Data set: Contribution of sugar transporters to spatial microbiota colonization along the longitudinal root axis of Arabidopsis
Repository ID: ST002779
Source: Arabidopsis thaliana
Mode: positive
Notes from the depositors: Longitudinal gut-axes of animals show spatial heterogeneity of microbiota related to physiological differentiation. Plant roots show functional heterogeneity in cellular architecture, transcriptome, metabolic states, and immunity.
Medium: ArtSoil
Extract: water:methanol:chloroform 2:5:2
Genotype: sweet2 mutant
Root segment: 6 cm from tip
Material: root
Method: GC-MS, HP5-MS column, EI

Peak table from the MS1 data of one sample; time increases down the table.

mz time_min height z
295.1 20.33 1.9e3 -
156.2 20.36 1.1e3 -
203.0 20.44 1.3e3 -
399.3 20.46 2.6e3 1
377.0 20.46 1.3e3 1
243.0 20.51 1.4e3 -
361.1 20.51 2.3e3 -
242.0 20.51 1.9e3 -
314.1 20.51 1.4e3 -
219.0 20.53 1.6e3 -
218.1 20.53 3.8e3 -
451.1 20.53 3.7e3 -
156.0 20.53 2.5e3 -
389.0 20.53 2.4e3 -
156.9 20.53 1.4e3 -
390.0 20.53 1.2e3 -
186.9 20.53 1.2e3 -
373.0 20.53 2.3e3 -
452.1 20.53 1.9e3 1
259.0 20.53 1.7e3 1
329.0 20.53 1.4e3 -
529.1 20.53 1.2e3 1
348.1 20.54 2.1e3 1
467.1 20.54 1.4e3 1
374.0 20.54 1.2e3 -
202.0 20.56 1.6e3 -
71.1 20.57 1.0e4 -
83.1 20.57 6.0e3 -
84.1 20.57 5.1e3 -
143.0 20.57 3.8e3 -
139.1 20.57 2.9e3 -
125.0 20.57 2.3e3 -
166.0 20.57 2.2e3 -
82.0 20.57 2.2e3 -
72.0 20.57 2.0e3 -
121.0 20.57 1.9e3 -
157.0 20.57 1.8e3 -
113.1 20.57 5.6e3 1
98.0 20.57 4.4e3 -
158.0 20.57 2.5e3 -
297.1 20.57 2.4e3 1
111.0 20.57 2.0e3 -
184.1 20.57 1.8e3 -
271.0 20.57 1.5e3 -
315.0 20.57 1.4e3 1
68.0 20.57 1.3e3 -
138.0 20.57 1.2e3 -
361.2 20.57 6.1e3 1
203.1 20.57 3.2e3 -
87.9 20.58 1.2e3 -
116.0 20.58 2.1e3 -
161.0 20.58 1.9e3 -
144.0 20.64 1.1e3 -
160.0 20.66 1.1e3 -
217.1 20.66 1.0e4 -
243.0 20.66 1.6e3 -
218.1 20.66 3.3e3 -
169.0 20.66 2.0e3 -
494.2 20.66 1.4e3 -
333.1 20.66 1.4e3 -
319.1 20.66 1.2e3 -
245.0 20.66 1.2e3 -
271.1 20.67 2.0e3 -
305.0 20.67 1.2e3 -
362.1 20.71 1.5e3 -
117.0 20.71 6.4e3 -
425.4 20.71 2.7e3 1
129.0 20.71 3.7e3 -
361.1 20.71 3.5e3 -
132.0 20.72 3.6e3 -
440.4 20.72 1.2e3 1
155.0 20.73 1.2e3 -
145.1 20.73 4.3e3 -
250.9 20.73 2.3e3 -
299.0 20.73 1.1e3 -
401.0 20.73 9.5e3 1
325.0 20.73 6.0e3 -
205.0 20.73 5.8e3 -
279.1 20.73 5.4e3 -
403.0 20.73 3.1e3 1
461.0 20.73 2.9e3 -
340.0 20.73 2.0e3 -
219.1 20.73 1.8e3 -
535.0 20.73 1.6e3 1
461.9 20.73 1.5e3 -
384.9 20.73 1.4e3 1
285.0 20.73 1.2e3 -
487.1 20.73 1.1e3 -
415.1 20.74 9.9e3 1
327.0 20.74 9.3e3 1
505.2 20.74 8.8e3 1
265.0 20.74 6.7e3 -
399.0 20.74 4.6e3 1
339.0 20.74 4.6e3 -
475.0 20.74 3.0e3 1
206.0 20.74 2.9e3 -
326.0 20.74 2.7e3 -
280.1 20.74 2.3e3 -
353.1 20.74 2.2e3 -
413.0 20.74 2.0e3 -
